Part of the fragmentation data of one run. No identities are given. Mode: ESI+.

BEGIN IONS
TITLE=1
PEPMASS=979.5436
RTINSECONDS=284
129.1018 19
226.1203 9
244.1283 23
316.1484 7
389.2601 5
444.2429 25
563.3141 8
573.3024 9
574.3052 5
575.3135 5
591.3129 27
592.3163 9
662.3489 6
676.3972 7
704.3958 25
705.3954 11
775.4254 21
776.4330 10
862.4596 10
863.4708 10
961.5345 6
979.5412 100
END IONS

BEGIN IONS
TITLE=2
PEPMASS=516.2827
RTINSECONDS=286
110.0704 3
133.0857 10
143.1159 2
144.0771 8
159.0934 2
174.0696 3
175.0937 2
177.1118 9
187.1016 2
187.1426 3
188.1048 3
213.0826 3
215.1388 3
233.0669 2
235.1183 2
277.1259 2
331.1683 2
491.2664 3
513.2715 11
513.7740 10
514.2693 4
516.2819 100
END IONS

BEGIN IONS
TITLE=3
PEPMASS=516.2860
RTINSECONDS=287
102.0691 18
110.0724 14
112.0836 11
120.0811 19
120.1029 11
124.0805 11
132.0997 10
133.0869 45
136.0715 13
144.0780 16
146.0950 16
155.0975 15
173.1306 12
176.1124 11
177.1116 22
200.1414 10
201.1244 12
215.1371 10
233.1625 22
240.1318 10
261.1606 20
516.2849 100
END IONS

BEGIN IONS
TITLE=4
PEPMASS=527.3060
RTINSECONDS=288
102.0678 10
115.0727 4
117.0920 4
122.0629 6
124.0808 10
133.0855 100
144.0765 38
146.0958 6
155.0995 10
166.0912 13
175.0950 6
177.1124 55
178.1158 4
188.1026 12
221.1372 12
222.1483 6
239.1456 4
243.1237 4
265.1628 5
331.1708 5
523.2723 5
525.2871 5
END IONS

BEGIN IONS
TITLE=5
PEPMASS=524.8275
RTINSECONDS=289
102.0658 19
110.0708 7
124.0804 14
129.1011 7
133.0860 100
134.0885 8
135.1044 6
144.0767 28
146.0941 10
155.1004 23
166.0889 15
168.1072 7
175.0915 6
177.1118 60
178.1173 6
188.1006 8
215.1021 6
221.1389 27
265.1663 6
287.1458 7
331.1693 7
523.2754 11
END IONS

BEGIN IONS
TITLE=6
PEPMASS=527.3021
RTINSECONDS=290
102.0667 10
110.0718 11
115.0847 10
124.0773 20
129.1039 15
133.0845 100
134.0878 18
136.0640 10
144.0750 45
166.0877 10
175.1018 15
177.1102 58
183.1110 10
201.1188 10
221.1376 18
226.1215 12
234.1102 10
287.1462 15
297.2414 10
331.1725 12
393.2005 11
523.2659 12
END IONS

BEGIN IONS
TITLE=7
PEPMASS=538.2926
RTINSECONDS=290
110.0700 5
120.0792 9
129.1024 6
133.0857 8
144.0758 9
166.0888 9
169.1015 5
171.1081 7
177.1103 12
187.1011 6
206.1006 7
207.1092 5
221.1338 5
248.1551 8
251.1215 14
287.1440 5
331.1902 5
349.2140 7
446.2581 5
535.2849 11
535.7806 9
538.2935 100
END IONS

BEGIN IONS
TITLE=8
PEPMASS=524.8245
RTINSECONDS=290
110.0693 28
111.0744 14
120.0788 26
129.1011 31
133.0843 100
144.0754 45
159.0766 20
173.1259 28
177.1108 40
183.1085 16
184.1061 17
187.1165 21
188.1018 20
199.0942 22
201.1222 14
212.0998 20
213.0963 17
219.0825 14
226.1169 15
236.1432 15
249.1247 16
344.1480 17
END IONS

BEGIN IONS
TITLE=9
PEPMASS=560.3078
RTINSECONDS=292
110.0694 3
120.0801 3
129.1009 2
133.0856 7
134.0908 1
144.0761 7
166.0889 5
177.1121 6
188.1038 2
209.1033 1
210.1148 1
215.1406 1
221.1360 2
226.1181 1
233.1488 1
237.1234 2
277.0982 1
287.1472 1
557.2996 5
557.7991 9
558.2997 2
560.3083 100
END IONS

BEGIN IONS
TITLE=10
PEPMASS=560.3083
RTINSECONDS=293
110.0705 10
120.0796 10
129.1007 7
133.0853 11
144.0765 11
173.1284 20
177.1097 9
185.1637 9
199.1806 92
200.1831 15
201.1231 47
215.1401 10
227.1756 95
228.1797 23
233.1497 47
234.1529 11
314.2076 18
326.2448 17
332.2171 9
427.2899 13
557.2994 8
560.3080 100
END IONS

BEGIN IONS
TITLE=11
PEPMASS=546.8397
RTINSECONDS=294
110.0694 32
111.0738 19
120.0804 98
129.1002 58
133.0853 78
144.0765 46
155.0979 17
166.0887 18
177.1119 100
178.1111 19
181.1030 17
183.1472 16
186.1289 15
187.1398 15
188.0973 15
203.0634 15
226.1548 17
237.1288 21
285.1982 17
419.2202 18
469.3066 26
545.2870 19
END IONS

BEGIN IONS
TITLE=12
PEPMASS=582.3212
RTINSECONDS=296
110.0711 2
120.0833 2
129.1008 2
133.0853 7
144.0757 8
159.0886 1
166.0907 4
177.1118 9
188.1033 3
199.1053 1
201.1227 2
209.1033 2
243.1239 1
265.1696 1
375.2002 1
435.2330 2
479.2478 1
579.3134 6
579.8187 6
580.3145 4
580.8131 2
582.3215 100
END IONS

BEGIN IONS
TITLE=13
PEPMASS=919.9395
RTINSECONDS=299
120.0796 19
132.1012 26
136.0750 27
184.1074 33
212.1040 51
213.0836 26
239.0581 18
258.1077 53
283.1389 35
301.1080 20
397.2019 19
414.2332 100
415.2339 30
440.2253 18
467.2099 18
568.2659 18
657.3242 30
661.3184 19
854.4041 20
916.7688 19
917.1483 26
917.7887 18
END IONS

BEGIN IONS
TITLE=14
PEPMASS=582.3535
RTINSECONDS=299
102.0660 32
110.0697 5
111.0739 5
113.0623 4
117.0566 3
120.0769 3
124.0799 27
129.1018 5
131.0686 5
133.0856 100
146.0938 19
155.0981 14
159.0977 6
168.1079 6
175.0962 3
177.1127 34
178.1165 5
199.1276 5
213.0806 3
221.1399 8
243.1106 4
265.1659 4
END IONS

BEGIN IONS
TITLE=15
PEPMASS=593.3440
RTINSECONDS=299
102.0669 21
117.0877 10
124.0815 13
129.1022 9
131.0711 10
133.0857 100
134.0866 9
144.0776 51
145.0781 7
146.0933 18
166.0901 24
175.0985 12
177.1123 88
178.1160 13
188.1028 19
217.1362 10
221.1371 26
226.1555 7
233.1542 7
243.1217 7
265.1621 8
569.3096 7
END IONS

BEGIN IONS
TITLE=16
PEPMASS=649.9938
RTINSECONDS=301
110.0683 28
120.0786 100
121.0842 11
129.0989 43
136.0737 14
143.1138 22
171.1093 72
191.1147 15
203.0626 11
209.0986 30
213.0870 11
217.0913 12
230.0757 19
237.1169 17
238.1192 12
240.1292 13
242.1475 24
260.0850 19
286.1395 12
312.1533 11
348.1506 12
523.2690 12
END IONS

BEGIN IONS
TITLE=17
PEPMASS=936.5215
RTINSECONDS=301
120.0777 54
187.1044 40
233.1615 45
261.1542 79
332.1916 54
401.2095 74
402.2161 33
419.2251 79
429.2371 59
438.2281 33
456.2363 36
472.2828 39
500.2787 96
518.2891 49
670.3431 67
688.3555 56
706.3617 41
769.4089 54
787.4193 100
788.4238 46
805.4312 50
936.5184 80
END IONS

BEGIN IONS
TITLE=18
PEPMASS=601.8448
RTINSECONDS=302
102.0653 39
110.0703 5
113.0562 4
117.0907 8
124.0781 31
129.0980 7
133.0839 100
134.0845 5
136.0703 5
144.0783 6
146.0923 19
155.0950 42
166.0855 4
168.1059 6
175.0934 5
177.1081 62
178.1117 5
187.1021 4
201.1166 5
221.1347 11
237.1301 6
265.1580 5
END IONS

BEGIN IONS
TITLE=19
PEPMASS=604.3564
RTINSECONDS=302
102.0658 36
110.0697 4
120.0758 4
124.0777 27
129.1010 9
131.0679 8
133.0837 100
134.0863 5
144.0731 6
146.0909 19
155.0962 27
159.0995 7
161.1149 4
168.1039 11
175.0940 4
177.1082 45
178.1154 5
199.1220 5
221.1344 5
226.1478 4
265.1602 4
601.8314 4
END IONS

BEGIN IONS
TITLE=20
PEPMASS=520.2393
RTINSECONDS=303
110.0689 31
120.0786 18
136.0731 46
162.0989 6
166.0583 16
174.0893 7
192.0992 19
193.0961 11
207.1207 13
235.1147 46
236.1171 7
237.1195 100
238.1220 15
257.1351 18
265.1129 10
283.1395 7
285.1298 17
286.1311 6
364.1699 8
382.1814 14
400.1538 8
497.2075 6
END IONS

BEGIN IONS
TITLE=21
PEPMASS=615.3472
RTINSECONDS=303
102.0660 16
110.0681 6
120.0779 9
124.0775 15
129.1012 9
131.0660 10
133.0835 100
134.0877 13
144.0747 41
146.0891 7
155.0973 10
166.0866 25
175.0900 8
177.1088 76
178.1106 16
185.0872 7
188.1022 14
221.1353 16
283.1712 6
287.1445 6
419.2202 6
612.3469 6
END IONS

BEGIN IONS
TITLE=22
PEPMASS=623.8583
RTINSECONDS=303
477.9810 4
539.9971 11
558.0071 3
622.0199 100
END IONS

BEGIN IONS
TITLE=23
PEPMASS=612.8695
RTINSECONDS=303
102.0646 22
110.0696 11
120.0783 9
122.0591 9
129.0993 28
131.0690 10
133.0829 100
144.0736 38
146.0898 12
155.0962 21
166.0886 18
175.0948 13
177.1095 58
185.1265 10
188.0978 10
210.1082 8
221.1341 23
235.1107 12
353.2125 10
391.2017 8
484.2333 8
611.3141 10
END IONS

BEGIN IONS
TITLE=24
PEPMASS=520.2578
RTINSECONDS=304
101.0713 8
110.0730 38
120.0831 24
136.0777 51
137.0813 7
162.1052 6
166.0635 21
174.0955 8
192.1059 20
193.1009 11
207.1288 13
212.1224 6
235.1224 48
236.1245 6
237.1278 100
238.1303 18
257.1440 22
283.1502 6
285.1391 19
364.1815 7
382.1941 15
400.1699 10
END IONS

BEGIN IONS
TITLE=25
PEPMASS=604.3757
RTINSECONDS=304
102.0693 20
110.0725 17
124.0820 32
129.1036 37
130.0649 13
133.0887 100
136.0807 14
146.0949 25
159.0889 10
169.0990 10
177.1146 24
186.1268 12
187.0703 10
199.1832 10
202.0921 10
213.0904 11
251.1570 11
282.1503 10
312.1649 11
336.1711 10
426.2042 10
563.2339 12
END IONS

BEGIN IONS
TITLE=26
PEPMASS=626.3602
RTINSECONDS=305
102.0690 46
110.0737 7
111.0733 9
113.0614 6
117.0928 6
124.0821 28
133.0881 100
134.0907 11
146.0953 17
155.1013 26
168.1091 10
175.0990 5
177.1153 46
199.1257 7
209.1073 6
221.1433 7
394.9819 5
541.0176 11
559.0358 6
623.0428 68
624.0460 31
626.3608 24
END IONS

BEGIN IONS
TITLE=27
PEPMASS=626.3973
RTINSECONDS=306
102.0703 33
110.0738 9
111.0750 6
124.0846 32
129.1061 8
131.0779 5
133.0891 80
136.0787 5
146.0979 20
155.1033 15
177.1179 42
178.1206 6
199.1264 6
209.1102 6
477.0090 5
479.0106 8
541.0217 14
542.0334 5
559.0367 5
622.0392 8
623.0489 100
624.0502 27
END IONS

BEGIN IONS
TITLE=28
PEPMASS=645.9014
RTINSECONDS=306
102.0698 16
120.0820 10
129.1043 18
131.0739 12
133.0893 90
134.0948 16
144.0809 74
155.1045 9
166.0955 47
177.1168 100
178.1213 10
188.1095 16
212.1029 9
213.0931 13
221.1452 17
225.1344 10
265.1708 18
323.1862 12
331.1815 10
463.2722 17
551.3041 11
644.0289 18
END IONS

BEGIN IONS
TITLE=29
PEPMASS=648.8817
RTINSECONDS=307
120.0826 5
124.0847 3
129.1047 11
133.0889 28
144.0796 17
166.0930 8
171.1183 4
177.1178 13
183.1542 5
188.1065 4
201.1236 4
209.1030 4
213.0893 4
223.1588 4
227.1149 4
265.1695 4
282.1619 4
604.3466 3
645.3723 6
645.8748 4
646.3634 7
648.8815 100
END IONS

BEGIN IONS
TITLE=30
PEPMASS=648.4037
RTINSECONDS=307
89.0632 5
102.0704 29
110.0756 6
111.0768 5
120.0844 7
124.0849 17
129.1064 8
131.0740 6
133.0903 100
134.0911 9
144.0811 17
146.0981 23
155.1040 27
168.1118 7
175.1013 8
177.1170 51
178.1203 7
199.1312 9
221.1429 13
226.1620 5
265.1737 6
645.3707 6
END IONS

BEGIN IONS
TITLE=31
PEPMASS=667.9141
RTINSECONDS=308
102.0695 6
124.0837 8
129.1051 7
133.0896 100
134.0930 9
144.0811 62
155.1033 8
159.1063 8
166.0952 59
175.1034 8
177.1171 74
178.1197 12
188.1085 45
210.1230 15
221.1459 28
232.1378 8
254.1512 8
265.1740 11
309.1985 6
525.3143 6
639.3793 6
657.3848 5
END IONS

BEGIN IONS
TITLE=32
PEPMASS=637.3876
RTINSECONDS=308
110.0737 43
120.0829 38
129.1051 44
130.0490 32
132.1066 32
133.0882 100
136.0781 37
144.0840 31
157.1373 36
166.0677 27
167.0887 31
175.1181 35
200.1456 27
201.1332 40
221.1372 38
226.1592 35
227.1105 33
237.1416 51
243.1446 31
457.2677 54
479.2805 26
528.2988 31
END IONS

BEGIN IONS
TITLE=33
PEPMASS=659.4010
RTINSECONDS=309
102.0694 15
110.0746 9
124.0843 11
129.1066 7
131.0736 8
133.0895 100
134.0934 10
144.0807 43
146.0975 10
155.1044 13
157.0951 7
166.0948 28
175.1037 9
177.1167 73
178.1194 10
188.1081 22
210.1205 8
221.1461 24
265.1739 7
551.3216 7
595.3423 6
602.0305 6
END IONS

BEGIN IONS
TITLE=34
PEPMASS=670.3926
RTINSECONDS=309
110.0776 3
120.0827 2
122.0695 2
129.1055 3
133.0892 10
136.0791 2
144.0815 10
166.0957 5
177.1178 12
187.1115 2
188.1056 6
210.1230 2
221.1437 3
232.1309 2
270.1135 1
301.1384 2
419.2431 2
667.3845 5
667.8806 3
668.3860 3
668.8925 2
670.3928 100
END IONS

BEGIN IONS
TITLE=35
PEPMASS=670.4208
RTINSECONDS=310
102.0687 27
110.0755 5
111.0743 5
113.0611 4
117.0912 7
120.0844 10
124.0841 30
129.1045 6
131.0729 9
133.0890 100
134.0919 6
136.0765 5
144.0784 6
146.0970 19
155.1031 24
168.1118 5
175.1021 6
177.1167 57
178.1181 5
199.1291 7
221.1447 10
265.1711 4
END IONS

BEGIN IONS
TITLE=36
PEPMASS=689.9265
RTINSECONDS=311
102.0673 6
122.0681 7
124.0811 6
129.1039 9
133.0889 100
134.0907 13
144.0809 73
155.1040 7
166.0943 50
175.0998 10
177.1164 75
178.1179 13
188.1081 32
199.0957 7
210.1214 17
221.1445 31
232.1347 11
254.1510 8
265.1729 8
391.1978 8
435.2302 7
611.3406 6
END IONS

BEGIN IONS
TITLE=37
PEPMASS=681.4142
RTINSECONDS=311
102.0699 16
110.0737 8
117.0919 6
120.0834 16
124.0835 12
129.1064 9
133.0891 100
134.0935 9
144.0810 61
146.0975 9
155.1026 11
166.0942 35
175.0981 14
177.1168 73
178.1214 8
185.1700 12
188.1063 19
210.1190 7
213.1627 9
221.1424 27
265.1703 7
309.1944 8
END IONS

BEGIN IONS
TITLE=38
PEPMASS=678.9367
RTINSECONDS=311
102.0689 21
120.0832 10
124.0839 16
129.1048 9
131.0727 9
133.0893 100
134.0929 8
144.0803 43
146.1003 10
155.1012 19
166.0948 27
175.1009 9
177.1167 82
185.1722 10
188.1089 19
199.1301 10
221.1438 21
265.1704 9
283.1833 7
331.1793 7
375.2098 7
677.3792 9
END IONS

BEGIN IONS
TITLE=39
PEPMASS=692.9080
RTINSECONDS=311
110.0728 3
120.0841 3
122.0652 3
129.1064 4
131.0745 3
133.0887 14
144.0803 14
166.0947 9
177.1166 11
178.1196 5
188.1076 9
199.1053 4
217.0882 2
221.1424 3
287.1518 3
287.1798 2
602.0430 2
689.3952 5
689.8993 6
690.3896 3
691.4053 3
692.9069 100
END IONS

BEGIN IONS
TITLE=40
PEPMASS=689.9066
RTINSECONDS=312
102.0673 23
110.0706 10
120.0793 9
124.0783 18
129.1020 18
131.0668 9
133.0850 100
144.0761 18
146.0935 15
155.0987 12
157.1313 6
166.0889 17
168.1068 6
175.0962 7
177.1116 77
188.1053 19
199.1242 15
201.1211 7
210.1168 8
212.1076 10
221.1397 14
227.0993 9
END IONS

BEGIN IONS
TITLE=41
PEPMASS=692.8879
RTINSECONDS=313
102.0669 25
110.0703 9
111.0743 5
117.0924 5
124.0798 23
129.1025 5
131.0707 5
133.0855 100
134.0898 8
144.0761 5
146.0945 21
155.0988 22
166.0859 6
168.1074 12
175.0960 8
177.1112 62
178.1163 9
199.1249 9
221.1375 11
265.1651 5
309.1862 5
692.8874 39
END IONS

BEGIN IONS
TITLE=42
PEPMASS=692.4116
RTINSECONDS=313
102.0661 30
110.0689 4
111.0695 5
113.0569 5
115.0738 4
117.0881 8
120.0777 7
124.0794 21
129.1008 8
131.0676 7
133.0844 100
134.0893 7
146.0913 15
155.0985 17
159.0989 4
168.1076 6
175.0943 7
177.1101 44
178.1141 5
199.1241 9
221.1371 12
539.9993 4
END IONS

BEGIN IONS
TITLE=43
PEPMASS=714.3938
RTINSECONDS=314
110.0697 1
129.1006 2
133.0849 10
144.0769 13
166.0876 5
175.0950 1
177.1107 8
188.1021 6
201.1217 2
210.1156 2
221.1379 3
254.1407 2
265.1602 1
309.1858 1
331.1683 1
507.2685 1
523.2714 1
711.3829 5
711.8904 5
712.3985 3
712.8932 1
714.3948 100
END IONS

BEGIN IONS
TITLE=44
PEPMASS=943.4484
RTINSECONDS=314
120.0794 21
199.1053 19
221.1121 14
251.1187 20
260.1036 11
279.1125 40
300.1536 16
318.1632 100
319.1675 29
330.1799 29
348.1347 20
392.1971 26
461.2150 17
465.2320 34
479.2278 17
495.2002 25
580.2904 12
598.2975 12
608.2843 26
609.2828 13
626.2946 27
943.4442 28
END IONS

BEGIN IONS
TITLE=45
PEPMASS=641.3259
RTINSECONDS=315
102.0563 63
110.0730 94
120.0823 97
129.0660 32
136.0777 100
157.1348 39
173.0930 45
181.1111 39
201.0898 52
209.1049 67
266.1329 37
269.1334 46
279.1236 33
279.1774 34
337.2010 43
365.1981 35
379.1949 28
408.2432 35
436.2363 30
443.2126 34
523.2231 33
622.3027 49
END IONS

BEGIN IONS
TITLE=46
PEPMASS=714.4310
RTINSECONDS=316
102.0689 36
110.0736 13
120.0828 12
124.0817 28
129.1039 37
133.0881 100
134.0917 13
136.0785 18
144.0780 8
146.0963 20
155.1004 29
175.1000 10
177.1157 46
186.1271 8
187.1457 8
199.1251 10
201.1255 10
215.1430 16
221.1413 11
229.1247 11
260.1108 21
304.1225 7
END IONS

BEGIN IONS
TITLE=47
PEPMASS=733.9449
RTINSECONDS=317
110.0733 12
117.0913 13
124.0812 10
129.1054 13
133.0879 97
144.0795 78
155.1011 10
166.0927 38
175.1036 14
177.1144 100
178.1184 12
183.1078 8
188.1045 39
195.0742 8
210.1192 20
221.1432 27
232.1350 11
254.1509 17
265.1719 16
375.2060 8
393.2136 9
657.3809 8
END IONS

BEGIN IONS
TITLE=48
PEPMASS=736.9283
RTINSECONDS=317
102.0687 28
110.0729 7
124.0824 26
129.1037 13
133.0876 86
134.0932 9
136.0780 6
144.0791 14
146.0960 10
155.1024 21
166.0913 11
171.0778 5
177.1153 50
178.1186 7
186.1290 5
199.1259 8
201.1250 6
210.1206 7
221.1398 15
309.1948 8
733.9189 6
736.9278 100
END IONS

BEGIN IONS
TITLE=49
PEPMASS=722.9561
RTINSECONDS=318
104.0525 18
110.0723 29
111.0777 14
120.0827 30
129.1047 40
133.0872 100
136.0761 27
144.0794 26
166.0919 25
177.1146 68
183.1212 14
197.1333 25
209.1048 18
210.1190 16
213.0927 15
215.1387 15
221.1404 20
233.1648 15
240.1401 20
260.1100 18
457.2581 14
721.4183 15
END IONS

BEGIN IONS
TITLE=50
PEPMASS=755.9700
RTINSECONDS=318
120.0839 8
124.0851 8
129.1082 8
131.0733 11
133.0894 100
134.0942 11
144.0816 61
155.1037 10
166.0942 45
175.1024 12
177.1171 69
178.1204 9
188.1077 36
210.1214 19
221.1447 27
232.1348 13
243.1273 8
265.1717 10
287.1562 9
569.3340 8
613.3617 11
745.4317 7
END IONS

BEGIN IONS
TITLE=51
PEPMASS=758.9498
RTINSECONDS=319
120.0835 2
129.1043 2
131.0729 2
133.0894 17
136.0822 2
144.0800 14
157.0885 2
166.0942 13
177.1164 13
188.1083 6
210.1209 3
221.1431 2
232.1327 3
254.1510 2
265.1703 3
435.2449 2
481.2669 2
755.4409 3
755.9402 3
756.4439 3
757.4415 3
758.9516 100
END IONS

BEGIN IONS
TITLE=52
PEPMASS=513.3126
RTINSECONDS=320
102.0698 40
117.0929 7
124.0838 29
131.0731 5
133.0891 100
134.0919 5
144.0807 29
146.0972 17
155.1016 8
166.0920 15
168.1115 7
177.1169 54
190.1265 5
199.1020 4
199.1282 5
221.1440 16
305.1656 7
349.1946 8
393.2217 13
437.2476 15
481.2749 10
511.6230 6
END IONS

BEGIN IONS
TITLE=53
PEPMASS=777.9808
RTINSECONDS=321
102.0568 16
110.0748 10
129.1052 32
133.0897 100
136.0799 16
144.0800 62
149.0775 17
166.0932 51
177.1168 69
187.1486 20
188.1084 36
201.1279 11
210.1228 14
211.1239 11
215.1429 12
221.1442 28
240.1401 14
260.1126 29
261.1158 10
300.1278 10
373.1957 21
725.9391 13
END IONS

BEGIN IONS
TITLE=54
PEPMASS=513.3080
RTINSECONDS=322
102.0679 35
111.0728 8
120.0794 8
124.0808 39
131.0715 6
133.0870 100
134.0930 17
144.0796 32
146.0944 19
155.0985 8
166.0901 17
168.1084 6
175.0963 10
177.1148 74
221.1420 19
287.1516 9
331.1774 6
349.1860 11
393.2142 9
437.2411 16
481.2704 9
511.6172 9
END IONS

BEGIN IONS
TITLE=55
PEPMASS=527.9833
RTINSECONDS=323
102.0684 70
117.0933 6
124.0821 31
131.0712 8
133.0875 100
134.0895 12
144.0786 23
146.0958 31
155.1004 13
166.0911 17
168.1082 10
177.1142 73
221.1417 11
305.1627 7
349.1846 11
393.2124 10
394.2167 6
419.2324 6
437.2401 13
481.2701 16
525.2948 11
526.2908 9
END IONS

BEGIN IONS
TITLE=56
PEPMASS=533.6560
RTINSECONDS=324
89.0616 11
102.0679 21
124.0831 25
131.0689 9
133.0878 100
134.0914 12
137.0633 9
144.0787 49
146.0967 26
152.0615 13
155.1019 24
166.0914 27
174.0741 32
177.1147 84
178.1179 8
188.1072 23
196.0888 16
210.1201 10
221.1398 28
233.0714 9
277.1026 12
437.2388 8
END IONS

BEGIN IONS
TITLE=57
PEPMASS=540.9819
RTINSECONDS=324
102.0684 34
124.0817 28
131.0732 10
133.0875 100
134.0902 13
144.0786 55
146.0961 25
155.1009 16
166.0902 17
168.1073 7
175.1004 6
177.1147 71
178.1155 9
188.1059 7
190.1222 7
221.1416 15
305.1611 6
349.1868 9
393.2157 7
437.2464 10
481.2672 11
525.2930 12
END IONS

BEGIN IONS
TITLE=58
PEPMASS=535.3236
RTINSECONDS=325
102.0668 48
111.0725 8
113.0588 4
117.0900 6
124.0800 25
133.0857 100
134.0896 8
144.0759 3
146.0946 22
155.0979 13
159.1020 5
166.0907 3
168.1060 5
175.0966 5
177.1124 42
178.1140 6
221.1382 5
END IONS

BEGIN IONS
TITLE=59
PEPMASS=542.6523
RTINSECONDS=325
102.0669 39
124.0797 39
131.0689 9
133.0854 100
134.0882 9
144.0759 25
146.0937 20
155.0991 10
166.0908 14
168.1075 11
177.1125 76
178.1167 11
188.1042 7
221.1383 18
305.1584 5
349.1823 10
393.2081 10
437.2355 15
481.2621 8
525.2865 8
540.6254 5
540.9673 5
END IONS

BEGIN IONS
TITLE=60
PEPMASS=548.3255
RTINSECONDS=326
102.0665 29
124.0801 37
133.0857 100
134.0881 7
139.0482 9
144.0777 43
146.0926 11
152.0603 11
155.0983 11
166.0893 40
168.1096 8
174.0710 8
177.1116 63
178.1164 11
188.1026 15
196.0854 7
210.1146 10
221.1373 17
240.1141 6
251.0773 7
393.2019 6
437.2396 6
END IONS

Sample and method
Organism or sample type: Homo sapiens
MS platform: maXis
Material: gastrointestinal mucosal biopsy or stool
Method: aqueous extract, maXis
Study: Human dataset
Tags: Human, Gastrointestinal tract
